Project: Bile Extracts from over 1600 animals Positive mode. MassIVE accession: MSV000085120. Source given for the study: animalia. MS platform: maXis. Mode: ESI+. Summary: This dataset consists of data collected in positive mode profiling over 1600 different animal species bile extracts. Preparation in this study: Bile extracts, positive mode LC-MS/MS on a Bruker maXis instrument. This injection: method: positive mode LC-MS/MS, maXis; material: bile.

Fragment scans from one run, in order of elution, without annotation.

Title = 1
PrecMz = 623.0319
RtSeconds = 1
m/z 623.0334; intensity 986
m/z 558.0182; intensity 351
m/z 541.0034; intensity 156
m/z 540.0063; intensity 999
m/z 477.9880; intensity 416
m/z 475.9957; intensity 215
m/z 455.9863; intensity 202
m/z 413.9788; intensity 142
m/z 393.9730; intensity 241
m/z 331.9564; intensity 143
//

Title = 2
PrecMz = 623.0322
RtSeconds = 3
m/z 623.0322; intensity 999
m/z 558.0175; intensity 325
m/z 540.0065; intensity 980
m/z 477.9908; intensity 398
m/z 475.9949; intensity 213
m/z 455.9837; intensity 240
m/z 415.9740; intensity 162
m/z 413.9743; intensity 136
m/z 393.9718; intensity 251
m/z 331.9518; intensity 132
//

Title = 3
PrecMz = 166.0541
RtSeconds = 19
m/z 149.0339; intensity 63
m/z 121.0895; intensity 97
m/z 120.0814; intensity 999
m/z 107.0515; intensity 85
m/z 104.0600; intensity 119
m/z 103.0544; intensity 935
m/z 102.0585; intensity 61
m/z 102.0324; intensity 54
m/z 96.0598; intensity 78
m/z 95.0589; intensity 234
//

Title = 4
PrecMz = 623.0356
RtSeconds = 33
m/z 623.0294; intensity 797
m/z 558.0182; intensity 260
m/z 541.0093; intensity 119
m/z 540.0071; intensity 999
m/z 477.9899; intensity 382
m/z 475.9938; intensity 220
m/z 455.9877; intensity 166
m/z 415.9772; intensity 120
m/z 413.9786; intensity 157
m/z 393.9708; intensity 185
//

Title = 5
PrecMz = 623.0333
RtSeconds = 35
m/z 623.0319; intensity 999
m/z 558.0157; intensity 399
m/z 541.0035; intensity 138
m/z 540.0062; intensity 977
m/z 477.9871; intensity 398
m/z 475.9938; intensity 223
m/z 455.9836; intensity 209
m/z 415.9681; intensity 180
m/z 413.9784; intensity 153
m/z 393.9687; intensity 205
//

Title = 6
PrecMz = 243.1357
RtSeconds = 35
m/z 226.1603; intensity 64
m/z 225.1580; intensity 273
m/z 197.1663; intensity 120
m/z 181.0970; intensity 999
m/z 166.0898; intensity 125
m/z 141.1030; intensity 164
m/z 127.0501; intensity 121
m/z 125.0702; intensity 117
m/z 120.0827; intensity 338
m/z 112.0516; intensity 466
//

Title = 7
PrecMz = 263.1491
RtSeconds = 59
m/z 263.1491; intensity 999
m/z 207.0845; intensity 119
m/z 206.0818; intensity 194
m/z 150.0699; intensity 186
m/z 141.1021; intensity 216
m/z 130.0567; intensity 135
m/z 124.0887; intensity 161
m/z 123.0800; intensity 143
m/z 122.0726; intensity 638
m/z 95.0647; intensity 329
//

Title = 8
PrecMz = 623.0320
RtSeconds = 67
m/z 623.0328; intensity 912
m/z 558.0145; intensity 274
m/z 541.0093; intensity 116
m/z 540.0066; intensity 999
m/z 477.9890; intensity 423
m/z 475.9886; intensity 196
m/z 455.9892; intensity 187
m/z 415.9702; intensity 144
m/z 413.9761; intensity 132
m/z 393.9689; intensity 179
//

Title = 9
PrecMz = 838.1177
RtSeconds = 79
m/z 654.0763; intensity 46
m/z 624.0120; intensity 47
m/z 623.0425; intensity 198
m/z 622.9843; intensity 62
m/z 622.0316; intensity 999
m/z 621.9327; intensity 70
m/z 621.8507; intensity 67
m/z 218.0921; intensity 77
m/z 217.0976; intensity 248
m/z 144.0813; intensity 300
//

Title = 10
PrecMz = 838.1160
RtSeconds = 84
m/z 666.0938; intensity 42
m/z 624.0354; intensity 51
m/z 623.0263; intensity 216
m/z 622.0307; intensity 999
m/z 621.9290; intensity 113
m/z 557.1565; intensity 36
m/z 218.0863; intensity 139
m/z 217.0949; intensity 235
m/z 145.0832; intensity 63
m/z 144.0809; intensity 234
//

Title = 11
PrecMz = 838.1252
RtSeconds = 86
m/z 673.9357; intensity 37
m/z 623.0193; intensity 145
m/z 622.0279; intensity 999
m/z 621.9484; intensity 120
m/z 477.9890; intensity 49
m/z 219.1000; intensity 61
m/z 218.0950; intensity 117
m/z 218.0784; intensity 104
m/z 217.0936; intensity 158
m/z 144.0777; intensity 151
//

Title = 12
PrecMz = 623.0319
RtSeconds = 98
m/z 623.0294; intensity 785
m/z 558.0165; intensity 267
m/z 540.0070; intensity 999
m/z 477.9908; intensity 383
m/z 475.9922; intensity 238
m/z 455.9857; intensity 228
m/z 415.9740; intensity 146
m/z 413.9783; intensity 175
m/z 393.9709; intensity 232
m/z 331.9515; intensity 134
//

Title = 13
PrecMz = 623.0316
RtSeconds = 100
m/z 623.0300; intensity 840
m/z 558.0161; intensity 339
m/z 540.0071; intensity 999
m/z 477.9898; intensity 396
m/z 475.9909; intensity 249
m/z 455.9858; intensity 196
m/z 415.9716; intensity 180
m/z 413.9749; intensity 177
m/z 393.9706; intensity 221
m/z 331.9515; intensity 128
//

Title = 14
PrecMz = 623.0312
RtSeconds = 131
m/z 623.0305; intensity 885
m/z 558.0150; intensity 307
m/z 541.0048; intensity 133
m/z 540.0051; intensity 999
m/z 477.9867; intensity 312
m/z 475.9945; intensity 244
m/z 455.9877; intensity 229
m/z 413.9767; intensity 153
m/z 393.9696; intensity 245
m/z 331.9528; intensity 129
//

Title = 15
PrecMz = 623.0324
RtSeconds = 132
m/z 623.0318; intensity 967
m/z 558.0194; intensity 350
m/z 540.0065; intensity 999
m/z 477.9895; intensity 392
m/z 475.9950; intensity 213
m/z 455.9887; intensity 223
m/z 415.9766; intensity 176
m/z 413.9749; intensity 144
m/z 393.9699; intensity 261
m/z 331.9553; intensity 123
//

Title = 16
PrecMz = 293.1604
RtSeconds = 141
m/z 234.1127; intensity 610
m/z 189.1089; intensity 145
m/z 188.1081; intensity 999
m/z 170.0924; intensity 166
m/z 166.0881; intensity 91
m/z 146.0899; intensity 102
m/z 131.0515; intensity 219
m/z 128.0854; intensity 150
m/z 107.0528; intensity 102
m/z 103.0553; intensity 149
//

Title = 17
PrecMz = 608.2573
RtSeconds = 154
m/z 346.1591; intensity 74
m/z 318.1392; intensity 60
m/z 263.1048; intensity 155
m/z 246.1163; intensity 103
m/z 245.1135; intensity 999
m/z 236.1134; intensity 107
m/z 235.1088; intensity 534
m/z 215.1304; intensity 67
m/z 171.1069; intensity 77
m/z 148.0621; intensity 51
//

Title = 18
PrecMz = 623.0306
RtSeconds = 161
m/z 623.0335; intensity 867
m/z 558.0165; intensity 305
m/z 540.0063; intensity 999
m/z 477.9880; intensity 459
m/z 475.9948; intensity 236
m/z 455.9814; intensity 158
m/z 415.9700; intensity 146
m/z 413.9781; intensity 175
m/z 393.9708; intensity 254
m/z 331.9518; intensity 135
//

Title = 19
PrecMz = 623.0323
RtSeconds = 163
m/z 623.0316; intensity 834
m/z 558.0146; intensity 299
m/z 541.0088; intensity 119
m/z 540.0063; intensity 999
m/z 477.9864; intensity 396
m/z 475.9907; intensity 253
m/z 455.9865; intensity 216
m/z 415.9702; intensity 153
m/z 393.9715; intensity 203
m/z 331.9545; intensity 140
//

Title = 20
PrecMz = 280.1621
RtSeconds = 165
m/z 213.1148; intensity 138
m/z 205.0459; intensity 119
m/z 204.0436; intensity 487
m/z 186.0316; intensity 159
m/z 167.0825; intensity 999
m/z 156.0127; intensity 354
m/z 149.0706; intensity 184
m/z 124.0872; intensity 499
m/z 120.0832; intensity 119
m/z 108.0461; intensity 349
//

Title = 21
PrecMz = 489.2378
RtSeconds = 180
m/z 326.2141; intensity 146
m/z 261.1260; intensity 134
m/z 229.1535; intensity 253
m/z 187.1147; intensity 106
m/z 185.1661; intensity 146
m/z 183.1171; intensity 175
m/z 141.0993; intensity 117
m/z 137.0734; intensity 175
m/z 136.0770; intensity 999
m/z 116.0688; intensity 334
//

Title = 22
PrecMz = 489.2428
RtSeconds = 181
m/z 326.2041; intensity 126
m/z 279.1363; intensity 164
m/z 233.1265; intensity 183
m/z 229.1560; intensity 494
m/z 199.1084; intensity 128
m/z 185.1637; intensity 244
m/z 183.1110; intensity 148
m/z 137.0774; intensity 116
m/z 136.0741; intensity 999
m/z 116.0720; intensity 365
//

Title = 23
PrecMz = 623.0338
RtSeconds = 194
m/z 623.0322; intensity 815
m/z 558.0170; intensity 330
m/z 540.0070; intensity 999
m/z 477.9908; intensity 405
m/z 475.9937; intensity 245
m/z 455.9885; intensity 213
m/z 415.9732; intensity 176
m/z 413.9788; intensity 161
m/z 393.9724; intensity 188
m/z 331.9548; intensity 123
//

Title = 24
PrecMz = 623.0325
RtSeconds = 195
m/z 623.0315; intensity 995
m/z 558.0151; intensity 319
m/z 541.0096; intensity 143
m/z 540.0058; intensity 999
m/z 477.9867; intensity 421
m/z 475.9934; intensity 256
m/z 455.9844; intensity 193
m/z 413.9782; intensity 171
m/z 393.9709; intensity 275
m/z 331.9517; intensity 160
//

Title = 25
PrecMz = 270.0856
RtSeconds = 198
m/z 224.0766; intensity 25
m/z 214.0698; intensity 21
m/z 213.0670; intensity 115
m/z 195.0583; intensity 22
m/z 187.0683; intensity 27
m/z 186.0773; intensity 52
m/z 185.0715; intensity 999
m/z 168.0697; intensity 25
m/z 167.0627; intensity 109
m/z 140.0522; intensity 24
//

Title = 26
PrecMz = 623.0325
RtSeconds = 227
m/z 623.0319; intensity 885
m/z 558.0156; intensity 284
m/z 540.0055; intensity 999
m/z 477.9875; intensity 400
m/z 475.9926; intensity 223
m/z 455.9892; intensity 219
m/z 415.9702; intensity 169
m/z 413.9749; intensity 209
m/z 393.9700; intensity 240
m/z 331.9512; intensity 141
//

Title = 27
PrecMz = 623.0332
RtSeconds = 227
m/z 623.0313; intensity 830
m/z 558.0182; intensity 380
m/z 540.0070; intensity 999
m/z 477.9856; intensity 395
m/z 475.9911; intensity 263
m/z 455.9866; intensity 226
m/z 415.9682; intensity 176
m/z 413.9747; intensity 144
m/z 393.9715; intensity 227
m/z 331.9521; intensity 159
//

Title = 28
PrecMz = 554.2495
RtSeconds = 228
m/z 554.2430; intensity 999
m/z 536.2305; intensity 116
m/z 518.2244; intensity 101
m/z 254.1461; intensity 48
m/z 240.1986; intensity 50
m/z 229.1276; intensity 49
m/z 213.1579; intensity 103
m/z 211.1333; intensity 71
m/z 139.0931; intensity 64
m/z 120.0688; intensity 61
//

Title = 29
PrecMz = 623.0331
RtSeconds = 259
m/z 623.0326; intensity 862
m/z 558.0179; intensity 421
m/z 541.0104; intensity 148
m/z 540.0077; intensity 999
m/z 477.9871; intensity 406
m/z 475.9898; intensity 253
m/z 455.9868; intensity 222
m/z 415.9731; intensity 163
m/z 413.9755; intensity 148
m/z 393.9702; intensity 238
//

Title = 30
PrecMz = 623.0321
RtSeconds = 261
m/z 623.0305; intensity 879
m/z 558.0139; intensity 387
m/z 540.0051; intensity 999
m/z 477.9868; intensity 325
m/z 475.9895; intensity 185
m/z 455.9876; intensity 140
m/z 415.9741; intensity 170
m/z 413.9754; intensity 131
m/z 393.9713; intensity 223
m/z 351.9600; intensity 129
//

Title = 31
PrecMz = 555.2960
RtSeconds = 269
m/z 504.3145; intensity 217
m/z 476.3420; intensity 257
m/z 475.3380; intensity 999
m/z 458.3284; intensity 72
m/z 457.3226; intensity 306
m/z 379.2932; intensity 88
m/z 185.0836; intensity 93
m/z 184.0741; intensity 870
m/z 126.0241; intensity 69
m/z 104.1021; intensity 70
//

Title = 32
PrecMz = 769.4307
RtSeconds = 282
m/z 523.2921; intensity 82
m/z 522.2824; intensity 293
m/z 504.2760; intensity 131
m/z 486.2705; intensity 81
m/z 483.3009; intensity 70
m/z 482.2887; intensity 142
m/z 466.2869; intensity 80
m/z 465.2815; intensity 277
m/z 464.2826; intensity 999
m/z 339.2700; intensity 68
//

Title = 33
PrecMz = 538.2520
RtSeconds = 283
m/z 538.2495; intensity 999
m/z 529.2633; intensity 21
m/z 522.2476; intensity 34
m/z 522.2061; intensity 25
m/z 521.2385; intensity 83
m/z 520.2455; intensity 232
m/z 502.2283; intensity 87
m/z 201.1701; intensity 24
m/z 159.1110; intensity 24
m/z 147.9933; intensity 26
//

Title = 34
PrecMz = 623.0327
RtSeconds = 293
m/z 623.0321; intensity 841
m/z 558.0153; intensity 331
m/z 541.0126; intensity 109
m/z 540.0067; intensity 999
m/z 477.9881; intensity 374
m/z 475.9936; intensity 226
m/z 455.9867; intensity 189
m/z 415.9723; intensity 149
m/z 413.9753; intensity 140
m/z 393.9706; intensity 225
//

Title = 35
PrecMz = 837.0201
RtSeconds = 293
m/z 558.3443; intensity 70
m/z 541.3386; intensity 61
m/z 540.3350; intensity 192
m/z 524.3298; intensity 66
m/z 523.3298; intensity 190
m/z 522.3229; intensity 642
m/z 506.3152; intensity 95
m/z 505.3160; intensity 293
m/z 504.3127; intensity 999
m/z 379.3007; intensity 55
//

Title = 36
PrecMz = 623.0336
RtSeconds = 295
m/z 623.0322; intensity 982
m/z 558.0188; intensity 342
m/z 540.0045; intensity 999
m/z 477.9899; intensity 393
m/z 475.9945; intensity 259
m/z 455.9884; intensity 171
m/z 415.9743; intensity 156
m/z 413.9752; intensity 154
m/z 393.9703; intensity 241
m/z 331.9537; intensity 125
//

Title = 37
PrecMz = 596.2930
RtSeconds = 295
m/z 596.2923; intensity 999
m/z 579.2863; intensity 53
m/z 578.2890; intensity 106
m/z 562.3060; intensity 8
m/z 560.2698; intensity 30
m/z 558.2272; intensity 8
m/z 542.2728; intensity 15
m/z 526.2921; intensity 7
m/z 504.3111; intensity 10
m/z 148.0035; intensity 20
//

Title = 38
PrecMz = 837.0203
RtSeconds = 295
m/z 558.3401; intensity 67
m/z 541.3448; intensity 46
m/z 540.3290; intensity 166
m/z 524.3157; intensity 49
m/z 523.3290; intensity 190
m/z 522.3245; intensity 659
m/z 506.2992; intensity 73
m/z 505.3153; intensity 313
m/z 504.3124; intensity 999
m/z 379.2962; intensity 37
//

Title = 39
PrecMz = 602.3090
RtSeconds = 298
m/z 602.3100; intensity 999
m/z 600.2794; intensity 70
m/z 598.2681; intensity 46
m/z 596.3067; intensity 63
m/z 596.2363; intensity 42
m/z 567.2784; intensity 42
m/z 566.2939; intensity 37
m/z 558.2290; intensity 37
m/z 548.2745; intensity 38
m/z 271.2025; intensity 36
//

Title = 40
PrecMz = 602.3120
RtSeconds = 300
m/z 602.3099; intensity 999
m/z 600.2658; intensity 71
m/z 599.2787; intensity 39
m/z 597.2980; intensity 40
m/z 596.2980; intensity 60
m/z 566.2875; intensity 50
m/z 564.2903; intensity 39
m/z 549.2852; intensity 29
m/z 291.1938; intensity 29
m/z 184.0706; intensity 31
//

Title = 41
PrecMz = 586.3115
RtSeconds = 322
m/z 586.3064; intensity 999
m/z 584.2950; intensity 134
m/z 583.3223; intensity 85
m/z 581.3038; intensity 39
m/z 580.3052; intensity 104
m/z 569.3130; intensity 43
m/z 568.3082; intensity 115
m/z 566.2661; intensity 72
m/z 550.2932; intensity 54
m/z 263.1375; intensity 40
//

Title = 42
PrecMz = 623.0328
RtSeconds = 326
m/z 623.0323; intensity 955
m/z 580.3036; intensity 149
m/z 558.0171; intensity 333
m/z 540.0050; intensity 999
m/z 477.9897; intensity 374
m/z 475.9881; intensity 218
m/z 455.9887; intensity 215
m/z 413.9793; intensity 155
m/z 393.9720; intensity 257
m/z 331.9550; intensity 152
//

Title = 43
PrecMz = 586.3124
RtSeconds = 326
m/z 586.3160; intensity 999
m/z 584.2921; intensity 87
m/z 583.2813; intensity 43
m/z 580.3101; intensity 69
m/z 568.2970; intensity 110
m/z 566.2956; intensity 72
m/z 560.2634; intensity 46
m/z 550.2808; intensity 48
m/z 548.2244; intensity 42
m/z 184.0676; intensity 43
//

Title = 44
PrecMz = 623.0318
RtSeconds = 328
m/z 623.0317; intensity 999
m/z 580.2982; intensity 142
m/z 558.0162; intensity 302
m/z 540.0038; intensity 894
m/z 477.9906; intensity 367
m/z 475.9918; intensity 244
m/z 455.9885; intensity 234
m/z 415.9695; intensity 155
m/z 413.9779; intensity 162
m/z 393.9678; intensity 215
//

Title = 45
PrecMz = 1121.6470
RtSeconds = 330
m/z 1050.6107; intensity 137
m/z 1049.6036; intensity 266
m/z 580.3021; intensity 125
m/z 566.3383; intensity 128
m/z 565.3355; intensity 423
m/z 564.3285; intensity 999
m/z 546.3222; intensity 177
m/z 544.2682; intensity 107
m/z 542.3568; intensity 122
m/z 506.3263; intensity 268
//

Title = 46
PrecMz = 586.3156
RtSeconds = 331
m/z 586.3143; intensity 999
m/z 584.2645; intensity 63
m/z 583.3058; intensity 36
m/z 581.2911; intensity 24
m/z 580.2928; intensity 39
m/z 568.3067; intensity 61
m/z 566.2582; intensity 31
m/z 506.3256; intensity 26
m/z 184.0773; intensity 34
m/z 184.0634; intensity 25
//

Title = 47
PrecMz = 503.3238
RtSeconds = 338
m/z 445.2377; intensity 999
m/z 445.1971; intensity 441
m/z 381.3096; intensity 494
m/z 217.1565; intensity 423
m/z 210.0620; intensity 460
m/z 208.0583; intensity 535
m/z 187.1517; intensity 606
m/z 184.0746; intensity 850
m/z 147.1173; intensity 412
m/z 105.1140; intensity 427
//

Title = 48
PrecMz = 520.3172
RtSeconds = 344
m/z 395.2927; intensity 119
m/z 241.1935; intensity 35
m/z 185.0781; intensity 61
m/z 184.0744; intensity 999
m/z 161.1331; intensity 38
m/z 161.0951; intensity 61
m/z 135.1159; intensity 35
m/z 125.0016; intensity 62
m/z 121.1038; intensity 36
m/z 104.1084; intensity 172
//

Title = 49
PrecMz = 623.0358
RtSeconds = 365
m/z 623.0314; intensity 999
m/z 558.0183; intensity 403
m/z 541.0111; intensity 153
m/z 540.0069; intensity 915
m/z 477.9874; intensity 435
m/z 475.9941; intensity 259
m/z 455.9849; intensity 214
m/z 415.9703; intensity 184
m/z 393.9686; intensity 280
m/z 184.0742; intensity 876
//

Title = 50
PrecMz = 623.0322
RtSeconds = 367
m/z 623.0330; intensity 999
m/z 558.0132; intensity 323
m/z 540.0064; intensity 964
m/z 477.9897; intensity 396
m/z 475.9953; intensity 226
m/z 455.9904; intensity 223
m/z 413.9779; intensity 130
m/z 393.9710; intensity 254
m/z 331.9601; intensity 135
m/z 184.0753; intensity 467
//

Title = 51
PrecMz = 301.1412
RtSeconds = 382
m/z 246.9869; intensity 213
m/z 228.9778; intensity 639
m/z 216.9838; intensity 145
m/z 210.9692; intensity 231
m/z 192.9564; intensity 226
m/z 190.9642; intensity 999
m/z 184.0702; intensity 362
m/z 172.9527; intensity 394
m/z 154.9445; intensity 190
m/z 136.9320; intensity 219
//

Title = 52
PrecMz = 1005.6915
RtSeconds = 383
m/z 546.3521; intensity 28
m/z 526.3796; intensity 47
m/z 525.3722; intensity 282
m/z 524.3695; intensity 999
m/z 507.3643; intensity 20
m/z 506.3651; intensity 65
m/z 482.3616; intensity 19
m/z 341.3024; intensity 16
m/z 184.0737; intensity 274
m/z 104.1075; intensity 137
//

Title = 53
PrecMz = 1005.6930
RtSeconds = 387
m/z 546.3500; intensity 390
m/z 525.3784; intensity 252
m/z 524.3705; intensity 999
m/z 524.2097; intensity 50
m/z 487.2773; intensity 140
m/z 482.3349; intensity 111
m/z 341.3028; intensity 152
m/z 185.0778; intensity 65
m/z 184.0748; intensity 360
m/z 104.1079; intensity 270
//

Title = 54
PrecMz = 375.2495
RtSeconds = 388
m/z 375.2466; intensity 999
m/z 371.2017; intensity 54
m/z 246.9849; intensity 105
m/z 245.0720; intensity 77
m/z 235.2137; intensity 53
m/z 228.9769; intensity 59
m/z 190.9577; intensity 52
m/z 184.0759; intensity 81
m/z 110.0747; intensity 53
m/z 103.0589; intensity 59
//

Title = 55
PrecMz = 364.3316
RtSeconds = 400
m/z 364.3273; intensity 999
m/z 336.3120; intensity 74
m/z 294.3174; intensity 136
m/z 246.9813; intensity 77
m/z 190.9707; intensity 89
m/z 139.0782; intensity 154
m/z 127.0709; intensity 84
m/z 126.0652; intensity 115
m/z 110.9581; intensity 63
m/z 97.1027; intensity 84
//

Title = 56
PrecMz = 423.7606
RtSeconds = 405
m/z 419.2442; intensity 256
m/z 388.2124; intensity 215
m/z 387.2029; intensity 999
m/z 369.1931; intensity 706
m/z 351.1786; intensity 516
m/z 287.1121; intensity 395
m/z 269.1058; intensity 206
m/z 247.0783; intensity 285
m/z 184.0738; intensity 292
m/z 163.0134; intensity 264
//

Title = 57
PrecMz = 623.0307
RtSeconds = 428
m/z 623.0279; intensity 839
m/z 558.0128; intensity 364
m/z 541.0051; intensity 119
m/z 540.0068; intensity 999
m/z 477.9883; intensity 323
m/z 475.9962; intensity 216
m/z 455.9897; intensity 213
m/z 415.9695; intensity 174
m/z 413.9784; intensity 223
m/z 393.9674; intensity 223
//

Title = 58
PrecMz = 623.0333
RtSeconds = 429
m/z 623.0312; intensity 997
m/z 558.0163; intensity 323
m/z 540.0054; intensity 999
m/z 477.9890; intensity 435
m/z 475.9908; intensity 227
m/z 455.9890; intensity 143
m/z 415.9655; intensity 139
m/z 393.9687; intensity 293
m/z 351.9619; intensity 130
m/z 331.9529; intensity 127
//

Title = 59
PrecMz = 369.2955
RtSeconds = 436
m/z 369.2954; intensity 999
m/z 215.1830; intensity 73
m/z 211.1317; intensity 75
m/z 201.1594; intensity 72
m/z 185.1350; intensity 88
m/z 148.0884; intensity 72
m/z 147.1127; intensity 159
m/z 133.1023; intensity 77
m/z 131.0877; intensity 103
m/z 95.0869; intensity 89
//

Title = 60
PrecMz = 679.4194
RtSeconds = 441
m/z 679.4175; intensity 999
m/z 677.4021; intensity 59
m/z 504.2977; intensity 51
m/z 495.2747; intensity 57
m/z 357.2224; intensity 53
m/z 345.2381; intensity 58
m/z 185.0746; intensity 136
m/z 184.0764; intensity 550
m/z 184.0281; intensity 60
m/z 125.0004; intensity 58
//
